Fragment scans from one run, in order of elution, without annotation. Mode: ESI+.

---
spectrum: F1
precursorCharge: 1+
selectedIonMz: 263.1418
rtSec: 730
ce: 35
m_z: [86.1619, 132.1069]
rel_int: [9, 100]

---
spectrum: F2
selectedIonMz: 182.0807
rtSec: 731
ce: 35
m_z: [136.1350, 165.0878]
rel_int: [27, 100]

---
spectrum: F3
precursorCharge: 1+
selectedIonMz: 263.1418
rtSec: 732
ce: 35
m_z: [86.2278, 132.1247]
rel_int: [8, 100]

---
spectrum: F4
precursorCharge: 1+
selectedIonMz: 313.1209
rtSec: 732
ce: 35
m_z: [182.0542]
rel_int: [100]

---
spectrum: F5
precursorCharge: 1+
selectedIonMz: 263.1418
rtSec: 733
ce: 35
m_z: [86.1594, 132.1013]
rel_int: [8, 100]

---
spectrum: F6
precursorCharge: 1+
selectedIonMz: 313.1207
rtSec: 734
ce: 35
m_z: [182.0588]
rel_int: [100]

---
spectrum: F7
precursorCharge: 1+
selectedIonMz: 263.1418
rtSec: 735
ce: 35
m_z: [86.1789, 132.0993]
rel_int: [8, 100]

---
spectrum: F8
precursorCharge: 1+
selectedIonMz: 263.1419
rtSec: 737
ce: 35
m_z: [86.1896, 132.1219]
rel_int: [8, 100]

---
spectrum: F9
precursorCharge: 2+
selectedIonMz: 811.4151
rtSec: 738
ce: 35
m_z: [308.2189, 666.1048, 666.8634, 680.1185, 680.9243, 722.6814, 723.4182, 727.6788, 736.6038, 737.4771, 787.8550, 788.5651, 793.1562, 793.9995, 801.8089, 994.3843, 995.4223, 1065.4146, 1066.4678, 1164.5168, 1165.5743, 1166.6145, 1221.5518, 1222.6399]
rel_int: [3, 13, 3, 57, 10, 11, 4, 5, 100, 20, 7, 19, 6, 5, 6, 3, 3, 6, 5, 15, 11, 4, 6, 6]

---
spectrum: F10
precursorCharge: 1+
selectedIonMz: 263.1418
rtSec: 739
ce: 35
m_z: [86.2052, 132.1220]
rel_int: [8, 100]

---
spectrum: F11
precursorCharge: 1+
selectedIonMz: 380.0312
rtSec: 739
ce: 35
m_z: [312.0233]
rel_int: [100]

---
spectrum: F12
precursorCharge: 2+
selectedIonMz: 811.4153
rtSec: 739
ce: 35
m_z: [439.2647, 666.0999, 666.9351, 680.1863, 681.0091, 722.9078, 727.8331, 736.7139, 737.4847, 788.2159, 788.9525, 792.6743, 793.6380, 794.5668, 801.8547, 995.4760, 1065.4194, 1066.5109, 1164.6328, 1165.5463, 1166.4935, 1221.6296, 1222.6654]
rel_int: [3, 11, 4, 50, 14, 19, 3, 100, 28, 18, 9, 3, 10, 4, 3, 3, 4, 5, 10, 14, 5, 5, 8]

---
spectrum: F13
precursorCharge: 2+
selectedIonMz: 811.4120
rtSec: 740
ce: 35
m_z: [308.1236, 666.1480, 667.0217, 680.1997, 681.0131, 722.7133, 723.5422, 727.8563, 736.4488, 737.0679, 737.9526, 788.1800, 788.9180, 793.1696, 794.0096, 801.8821, 994.4348, 995.4351, 1065.4434, 1066.4801, 1164.5540, 1165.5109, 1166.5145, 1221.5796, 1222.6080]
rel_int: [4, 18, 4, 63, 15, 19, 4, 6, 79, 100, 4, 25, 5, 8, 9, 7, 4, 5, 6, 7, 17, 21, 7, 6, 9]

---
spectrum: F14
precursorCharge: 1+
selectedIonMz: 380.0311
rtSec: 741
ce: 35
m_z: [311.9155]
rel_int: [100]

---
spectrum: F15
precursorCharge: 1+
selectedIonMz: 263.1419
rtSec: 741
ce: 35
m_z: [86.1013, 132.1221, 217.0967]
rel_int: [8, 100, 4]

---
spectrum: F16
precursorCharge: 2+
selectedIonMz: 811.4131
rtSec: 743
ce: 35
m_z: [666.1237, 680.1271, 680.9586, 722.7578, 727.7310, 728.5464, 736.6585, 737.4517, 788.1541, 789.0400, 793.1450, 794.0616, 801.7809, 1065.5597, 1066.5076, 1164.4993, 1165.5459, 1166.5698, 1221.4994, 1222.4165]
rel_int: [13, 47, 10, 12, 3, 3, 100, 27, 19, 5, 6, 5, 5, 6, 5, 14, 14, 4, 5, 5]

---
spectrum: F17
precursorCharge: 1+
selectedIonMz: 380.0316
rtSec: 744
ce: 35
m_z: [311.9583]
rel_int: [100]

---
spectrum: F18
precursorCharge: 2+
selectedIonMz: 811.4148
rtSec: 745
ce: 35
m_z: [666.1134, 680.1210, 680.9672, 722.6823, 723.4208, 727.7557, 736.6538, 737.4598, 787.8480, 788.5552, 793.6491, 801.7828, 994.4197, 1065.4929, 1066.5125, 1164.5336, 1165.5530, 1166.5627, 1221.5646, 1222.5928]
rel_int: [11, 43, 11, 9, 3, 4, 100, 21, 7, 13, 9, 3, 4, 6, 4, 13, 11, 5, 5, 5]

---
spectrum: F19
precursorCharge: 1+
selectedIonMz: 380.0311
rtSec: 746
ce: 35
m_z: [311.9713]
rel_int: [100]

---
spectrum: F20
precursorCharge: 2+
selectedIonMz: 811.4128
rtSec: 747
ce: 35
m_z: [666.0641, 680.1049, 680.9718, 722.6429, 728.0855, 736.6063, 737.4442, 788.1240, 788.9721, 793.2007, 794.0762, 802.0168, 994.4294, 1065.4916, 1066.5135, 1164.5287, 1165.5457, 1221.5198, 1222.4456]
rel_int: [15, 50, 9, 12, 4, 100, 17, 17, 4, 7, 5, 4, 5, 7, 5, 16, 10, 6, 5]

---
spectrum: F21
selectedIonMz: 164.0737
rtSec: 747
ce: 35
m_z: [147.0752]
rel_int: [100]

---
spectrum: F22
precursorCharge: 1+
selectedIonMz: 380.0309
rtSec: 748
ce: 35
m_z: [311.9310]
rel_int: [100]

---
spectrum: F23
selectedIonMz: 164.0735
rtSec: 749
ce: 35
m_z: [147.0406]
rel_int: [100]

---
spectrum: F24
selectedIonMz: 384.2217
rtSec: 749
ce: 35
m_z: [132.1372]
rel_int: [100]

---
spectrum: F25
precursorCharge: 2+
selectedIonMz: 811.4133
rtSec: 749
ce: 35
m_z: [308.3572, 439.1337, 456.3312, 665.9474, 666.6072, 680.1041, 680.9745, 722.2764, 723.0523, 727.6172, 728.4789, 736.3035, 737.0010, 737.9490, 788.2045, 789.0732, 793.2451, 794.1139, 801.7426, 994.4451, 995.5872, 1065.5034, 1066.5056, 1164.4801, 1165.5366, 1166.5754, 1221.6057, 1222.5093]
rel_int: [4, 3, 3, 13, 10, 70, 13, 7, 15, 6, 5, 75, 100, 5, 34, 8, 10, 10, 10, 7, 4, 9, 7, 22, 19, 5, 9, 8]

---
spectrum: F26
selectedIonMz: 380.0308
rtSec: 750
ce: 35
m_z: [249.1138, 311.8955]
rel_int: [4, 100]

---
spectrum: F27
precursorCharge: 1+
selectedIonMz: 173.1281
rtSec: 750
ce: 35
m_z: [127.0183, 132.1458, 145.0056, 156.2050]
rel_int: [5, 25, 8, 100]

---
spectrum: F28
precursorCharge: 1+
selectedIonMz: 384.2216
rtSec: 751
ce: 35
m_z: [132.1175]
rel_int: [100]

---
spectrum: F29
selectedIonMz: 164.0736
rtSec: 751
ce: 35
m_z: [147.0724]
rel_int: [100]

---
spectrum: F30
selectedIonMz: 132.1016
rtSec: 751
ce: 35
m_z: [86.0847]
rel_int: [100]

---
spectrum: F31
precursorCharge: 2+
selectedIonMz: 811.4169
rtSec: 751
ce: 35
m_z: [308.1921, 665.7870, 666.5212, 680.1276, 681.0318, 722.6574, 723.5484, 727.7573, 728.5131, 736.3478, 736.9853, 737.9047, 788.1819, 788.9343, 793.2814, 794.1235, 801.7053, 994.4772, 1065.5432, 1066.5730, 1067.4216, 1164.5601, 1165.5883, 1166.5930, 1221.5648, 1222.5828, 1223.6370]
rel_int: [3, 9, 14, 72, 12, 17, 4, 7, 4, 64, 100, 4, 23, 7, 6, 4, 7, 4, 9, 5, 3, 20, 18, 6, 8, 8, 3]

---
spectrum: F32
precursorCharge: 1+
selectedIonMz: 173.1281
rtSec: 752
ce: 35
m_z: [130.1590, 132.0094, 155.1225, 156.1923]
rel_int: [4, 26, 18, 100]

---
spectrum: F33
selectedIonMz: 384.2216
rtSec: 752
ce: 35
m_z: [132.1025]
rel_int: [100]

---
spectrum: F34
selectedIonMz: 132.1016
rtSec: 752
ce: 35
m_z: [86.1903]
rel_int: [100]

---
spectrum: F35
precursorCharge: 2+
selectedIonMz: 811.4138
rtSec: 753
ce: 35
m_z: [666.2477, 666.9202, 680.1752, 681.0535, 722.7557, 727.7107, 728.5351, 736.6906, 737.5092, 788.2762, 788.9248, 793.6150, 801.9258, 994.3198, 995.4090, 1065.6082, 1066.4243, 1164.7119, 1165.5811, 1166.4976, 1221.5587, 1222.6229]
rel_int: [10, 3, 61, 15, 21, 4, 5, 100, 36, 17, 7, 12, 6, 4, 4, 5, 8, 17, 19, 7, 4, 9]

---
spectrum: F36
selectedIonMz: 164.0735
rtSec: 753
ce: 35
m_z: [147.1123]
rel_int: [100]

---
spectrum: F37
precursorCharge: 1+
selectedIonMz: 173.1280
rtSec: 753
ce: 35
m_z: [127.0010, 129.9631, 131.9922, 145.1813, 155.0823, 156.1747]
rel_int: [4, 6, 33, 6, 14, 100]

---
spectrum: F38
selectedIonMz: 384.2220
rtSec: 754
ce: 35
m_z: [132.1698, 253.0632]
rel_int: [100, 3]

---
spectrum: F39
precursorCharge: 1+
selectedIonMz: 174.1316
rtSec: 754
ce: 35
m_z: [110.1029, 114.0366, 118.1604, 125.1030, 125.9981, 130.1011, 132.0691, 142.1185, 145.1312, 146.1685, 154.1367, 156.0208, 157.1442, 165.0221]
rel_int: [7, 13, 20, 4, 4, 9, 48, 10, 9, 13, 100, 78, 77, 11]

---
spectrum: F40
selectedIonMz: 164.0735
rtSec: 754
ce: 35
m_z: [147.0837]
rel_int: [100]

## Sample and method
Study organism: Brassica oleracea var. capitata
Instrument: LTQ-FT (Thermo Fisher Scientific)
This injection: cultivar: Satsuki Jouou; tissue: leaf; organism: Brassica oleracea var. capitata
Project: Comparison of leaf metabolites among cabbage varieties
